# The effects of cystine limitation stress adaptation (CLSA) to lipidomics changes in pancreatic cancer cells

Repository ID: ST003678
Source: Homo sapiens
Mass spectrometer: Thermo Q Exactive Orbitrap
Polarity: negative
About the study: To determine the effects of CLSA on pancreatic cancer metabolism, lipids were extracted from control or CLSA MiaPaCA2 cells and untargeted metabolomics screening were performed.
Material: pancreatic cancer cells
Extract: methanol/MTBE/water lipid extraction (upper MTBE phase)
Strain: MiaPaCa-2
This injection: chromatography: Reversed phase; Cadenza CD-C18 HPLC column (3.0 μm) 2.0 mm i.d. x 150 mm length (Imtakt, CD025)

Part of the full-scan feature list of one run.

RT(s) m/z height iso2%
369 295.2282 6.3e4 -
372 271.2280 5.7e5 -
372 141.0932 5.7e4 -
374 483.3334 1.9e5 -
374 506.2867 1.1e5 -
374 190.0154 6.5e4 -
376 299.2595 2.4e5 -
376 402.2868 6.6e4 -
376 530.3255 6.6e4 -
376 445.1338 6.3e4 -
379 464.3152 3.0e5 -
379 197.9640 6.4e4 -
379 391.0020 5.6e4 -
382 344.2812 1.9e5 -
382 537.3676 1.9e5 -
382 145.9246 9.5e4 -
382 343.2494 8.5e4 -
384 366.3018 2.3e5 -
384 461.3278 2.3e5 -
384 213.1503 1.5e5 -
384 259.1551 6.7e4 -
384 334.1594 6.0e4 -
387 581.1414 1.6e5 -
387 390.2689 1.4e5 -
387 365.1821 1.4e5 -
387 394.9765 1.4e5 -
387 253.1449 1.3e5 -
387 419.1565 1.2e5 -
387 551.2710 1.2e5 -
387 328.1358 1.2e5 -
387 567.2671 1.1e5 -
387 533.2604 1.1e5 -
387 384.9360 1.1e5 -
387 464.2226 1.0e5 -
387 451.1827 1.0e5 -
387 410.1675 9.9e4 -
387 211.1346 9.2e4 -
387 141.0568 9.2e4 -
387 467.3383 8.6e4 -
387 470.1885 6.7e4 -
387 335.1716 6.2e4 -
390 403.1982 3.9e5 -
390 491.3382 3.7e5 -
390 447.1878 3.0e5 -
390 403.1617 2.8e5 -
390 289.0931 2.8e5 -
390 303.1453 2.6e5 -
390 417.1773 2.6e5 -
390 229.0722 2.3e5 -
390 347.1716 2.2e5 -
390 310.9313 1.9e5 -
390 299.9195 1.9e5 -
390 939.1343 1.9e5 -
390 322.1144 1.8e5 -
390 217.1086 1.8e5 -
390 496.2038 1.7e5 -
390 380.1565 1.7e5 -
390 313.1296 1.7e5 -
390 307.1402 1.6e5 -
390 269.1031 1.6e5 -
390 377.1821 1.5e5 -
390 189.0777 1.5e5 -
390 438.1623 1.4e5 -
390 321.1559 1.4e5 -
390 319.1040 1.4e5 -
390 461.2396 1.4e5 -
390 415.1979 1.3e5 -
390 415.1616 1.3e5 -
390 371.1714 1.2e5 -
390 472.8829 1.2e5 -
390 167.0722 1.2e5 -
390 577.2874 1.2e5 -
390 277.1295 1.1e5 -
390 480.2084 1.1e5 -
390 387.0267 1.1e5 -
390 297.1348 9.0e4 -
390 457.2088 7.3e4 -
390 365.1462 7.0e4 -
390 478.1934 6.4e4 -
392 435.1880 6.9e5 -
392 370.2970 6.8e5 -
392 305.1246 6.3e5 -
392 375.1667 6.3e5 -
392 190.9293 5.4e5 -
392 331.1403 4.5e5 -
392 455.4109 4.3e5 -
392 333.1197 4.1e5 -
392 407.1931 4.1e5 -
392 299.1140 4.0e5 -
392 161.0465 3.8e5 -
392 452.1780 3.7e5 -
392 389.1825 3.7e5 -
392 363.1669 3.5e5 -
392 359.1717 3.5e5 -
392 255.0878 3.5e5 -
392 242.9438 3.4e5 -
392 405.1775 3.3e5 -
392 377.1462 3.3e5 -
392 271.1188 3.3e5 -
392 387.2871 3.2e5 -
392 217.0723 3.0e5 -
392 436.1821 2.9e5 -
392 204.9737 2.9e5 -
392 391.1980 2.8e5 -
392 311.1786 2.7e5 -
392 349.1510 2.7e5 -
392 431.1933 2.7e5 -
392 433.2088 2.7e5 -
392 350.1100 2.6e5 -
392 329.1611 2.6e5 -
392 521.2608 2.6e5 -
392 537.2555 2.5e5 -
392 239.0930 2.4e5 -
392 475.2192 2.4e5 -
392 378.1407 2.4e5 -
392 334.1146 2.3e5 -
392 175.0620 2.2e5 -
392 169.0879 2.2e5 -
392 305.1610 2.2e5 -
392 401.1823 2.1e5 -
392 599.3213 2.0e5 -
392 229.1450 2.0e5 -
392 549.2551 2.0e5 -
392 329.1246 2.0e5 -
392 449.2034 2.0e5 -
392 364.1253 2.0e5 -
392 387.2031 1.9e5 -
392 481.2295 1.9e5 -
392 421.2088 1.9e5 -
392 466.1936 1.9e5 -
392 454.1934 1.8e5 -
392 338.1096 1.8e5 -
392 220.9686 1.8e5 -
392 465.2345 1.7e5 -
392 301.0932 1.7e5 -
392 494.2241 1.7e5 -
392 357.1559 1.6e5 -
392 464.1777 1.6e5 -
392 299.1503 1.6e5 -
392 291.1450 1.6e5 -
392 496.9731 1.6e5 -
392 519.2449 1.6e5 -
392 445.2084 1.6e5 -
392 326.9040 1.6e5 -
392 505.2651 1.5e5 -
392 440.1778 1.5e5 -
392 429.1772 1.5e5 -
392 508.2036 1.4e5 -
392 226.9666 1.4e5 -
392 463.1823 1.4e5 -
392 385.1504 1.4e5 -
392 378.9188 1.4e5 -
392 422.1672 1.3e5 -
392 435.2240 1.3e5 -
392 320.0991 1.3e5 -
392 526.2144 1.3e5 -
392 290.1330 1.3e5 -
392 258.9161 1.3e5 -
392 275.1501 1.3e5 -
392 225.1139 1.3e5 -
392 231.0514 1.3e5 -
392 307.0955 1.2e5 -
392 489.2345 1.2e5 -
392 401.1457 1.2e5 -
392 459.1875 1.2e5 -
392 489.1980 1.2e5 -
392 424.1825 1.2e5 -
392 375.2028 1.1e5 -
392 591.2669 1.1e5 -
392 277.0930 1.1e5 -
392 503.2500 1.1e5 -
392 405.2137 1.1e5 -
392 287.0775 1.1e5 -
392 336.1304 1.1e5 -
392 424.1463 1.1e5 -
392 507.2449 1.0e5 -
392 450.1976 1.0e5 -
392 348.1301 8.4e4 -
392 232.9449 7.0e4 -
392 159.0308 7.0e4 -
392 241.0334 7.0e4 -
392 336.0939 6.6e4 -
392 325.1309 6.0e4 -
392 290.2491 6.0e4 -
392 293.1760 6.0e4 -
392 221.0673 6.0e4 -
392 232.9318 5.9e4 -
392 363.1770 5.8e4 -
392 385.1874 5.6e4 -
392 511.2400 5.5e4 -
395 361.1510 6.1e5 -
395 159.9765 5.2e5 -
395 463.2193 3.7e5 -
395 479.2142 3.2e5 -
395 156.9819 3.2e5 -
395 447.2243 3.1e5 -
395 203.0569 2.5e5 -
395 215.0568 2.4e5 -
395 335.1353 2.4e5 -
395 321.1196 2.3e5 -
395 271.0824 2.2e5 -
395 392.1559 2.2e5 -
395 387.1665 2.1e5 -
395 461.2034 2.0e5 -
395 155.0724 2.0e5 -
395 394.1359 2.0e5 -
395 379.1616 1.9e5 -
395 417.2134 1.9e5 -
395 373.1874 1.9e5 -
395 343.1223 1.9e5 -
395 343.1403 1.9e5 -
395 337.1780 1.8e5 -
395 510.2190 1.8e5 -
395 245.0669 1.7e5 -
395 189.0412 1.7e5 -
395 477.1981 1.7e5 -
395 352.1251 1.7e5 -
395 437.2034 1.6e5 -
395 421.1722 1.6e5 -
395 505.2292 1.6e5 -
395 474.8796 1.6e5 -
395 345.1195 1.6e5 -
395 423.1879 1.5e5 -
395 535.2398 1.4e5 -
395 524.2994 1.4e5 -
395 393.1774 1.3e5 -
395 553.2498 1.3e5 -
395 431.2296 1.3e5 -
395 301.1661 1.3e5 -
395 253.1084 1.3e5 -
395 363.1300 1.3e5 -
395 459.2238 1.3e5 -
395 392.1203 1.3e5 -
395 498.9702 1.2e5 -
395 482.1884 1.1e5 -
395 311.2231 1.1e5 -
395 336.2549 1.1e5 -
395 579.2682 7.0e4 -
395 371.1350 6.9e4 -
395 365.2372 6.8e4 -
395 419.0330 6.1e4 -
395 332.9223 6.0e4 -
395 468.1728 5.9e4 -
395 394.8921 5.9e4 -
395 450.1624 5.8e4 -
395 429.2137 5.8e4 -
395 357.1923 5.5e4 -
398 471.3334 3.9e5 -
398 317.1610 3.8e5 -
398 318.1281 2.3e5 -
398 283.1190 2.1e5 -
398 396.1517 1.8e5 -
398 375.1305 1.6e5 -
398 197.0826 1.6e5 -
398 476.8765 1.5e5 -
398 241.0722 1.4e5 -
398 283.1916 1.4e5 -
398 492.2088 1.2e5 -
398 465.1986 1.2e5 -
398 343.1764 1.1e5 -
398 216.0963 1.1e5 -
398 475.1818 1.1e5 -
398 547.2395 1.0e5 -
398 473.2029 1.0e5 -
398 245.1397 9.9e4 -
398 503.2133 9.8e4 -
398 611.2943 9.7e4 -
398 531.2447 9.5e4 -
398 341.1610 6.8e4 -
398 532.9311 5.9e4 -
398 555.2672 5.8e4 -
401 434.1670 1.1e5 -
401 219.0879 1.1e5 -
401 155.0360 9.4e4 -
401 455.3171 8.8e4 -
401 213.0387 8.7e4 -
401 605.2822 8.5e4 -
401 351.1664 8.2e4 -
403 475.3066 1.0e5 -
403 225.0774 9.8e4 -
403 399.1666 8.4e4 -
403 191.9471 7.6e4 -
403 315.1819 7.1e4 -
403 545.2230 6.6e4 -
405 549.1645 9.0e4 -
408 447.0971 9.3e4 -
408 505.1385 7.3e4 -
408 160.9364 6.8e4 -
408 255.1604 6.5e4 -
408 191.0145 6.2e4 -
408 211.1347 6.1e4 -
408 369.0360 5.7e4 -
408 535.2760 5.7e4 -
408 319.0027 5.6e4 -
410 253.2176 4.8e5 -
410 303.2334 3.1e5 -
410 299.2231 2.0e5 -
410 498.2196 7.2e4 -
410 211.0620 5.9e4 -
413 341.2702 6.7e4 -
413 176.8441 6.6e4 -
415 353.1434 2.0e5 -
415 180.9902 1.1e5 -
415 337.0298 7.9e4 -
415 489.1436 7.0e4 -
415 447.0281 5.8e4 -
417 425.2914 1.2e5 -
417 568.3638 1.0e5 -
417 473.3071 8.7e4 -
417 419.0328 5.9e4 -
419 497.3488 2.7e5 -
419 468.2973 9.3e4 -
422 451.3072 4.1e5 -
422 199.1347 7.0e4 -
422 267.1966 6.1e4 -
424 371.0966 7.1e4 -
424 495.2450 6.2e4 -
424 233.0671 5.7e4 -
426 145.9246 8.9e4 -
426 191.9471 7.1e4 -
426 478.1936 5.8e4 -
428 449.3125 6.3e4 -
428 174.0861 5.8e4 -
430 511.2595 1.0e5 -
432 276.0349 9.7e4 -
432 556.3422 6.0e4 -
436 258.0385 6.4e4 -
436 545.2233 6.0e4 -
438 344.2447 1.7e5 -
440 329.2490 2.0e5 -
440 469.0298 7.0e4 -
440 409.2637 6.4e4 -
440 447.1501 6.0e4 -
440 322.1147 5.8e4 -
442 403.2681 1.5e5 -
442 419.3021 8.9e4 -
442 248.0860 8.0e4 -
442 271.1916 7.2e4 -
442 319.0391 6.9e4 -
442 274.1378 6.8e4 -
442 406.1360 6.7e4 -
442 563.2359 6.5e4 -
442 399.1665 6.4e4 -
446 194.9892 5.8e5 -
446 316.9483 5.7e5 -
446 249.9783 3.8e5 -
446 299.9194 3.1e5 -
446 443.2633 2.8e5 -
446 207.9318 2.1e5 -
446 384.9359 1.9e5 -
446 189.9324 1.7e5 -
446 257.9394 1.7e5 -
446 307.0959 1.6e5 -
446 226.9666 1.3e5 -
446 351.1216 1.3e5 -
446 323.0905 1.3e5 -
446 260.9163 1.2e5 -
446 194.9250 1.1e5 -
446 421.2636 1.1e5 -
446 425.1592 9.2e4 -
446 260.1221 9.0e4 -
446 503.1754 8.0e4 -
446 415.1229 7.4e4 -
446 233.9309 7.0e4 -
446 346.1594 7.0e4 -
446 246.1067 6.8e4 -
446 389.1074 6.5e4 -
446 165.0566 6.5e4 -
448 392.2660 3.3e5 -
448 474.1931 2.2e5 -
448 443.1547 9.6e4 -
448 428.1882 8.4e4 -
448 398.1412 7.5e4 -
448 453.1985 5.8e4 -
451 159.9765 3.3e5 -
452 480.3102 1.2e5 -
452 553.2502 9.5e4 -
452 531.2447 8.7e4 -
452 415.1615 7.6e4 -
452 313.1661 6.7e4 -
454 480.3464 3.5e5 -
454 394.1361 1.1e5 -
454 547.2391 1.0e5 -
454 249.0983 8.5e4 -
454 152.0362 8.1e4 -
454 351.0092 7.5e4 -
454 172.0989 7.4e4 -
454 544.9663 6.0e4 -
456 297.2437 2.8e5 -
456 401.1076 9.4e4 -
456 261.1344 9.0e4 -
456 506.3253 6.7e4 -
456 450.2994 6.7e4 -
459 386.1407 1.4e5 -
459 158.0831 9.5e4 -
459 241.2177 9.4e4 -
459 457.3177 8.2e4 -
459 180.9902 8.2e4 -
459 221.0672 7.9e4 -
459 150.0028 7.6e4 -
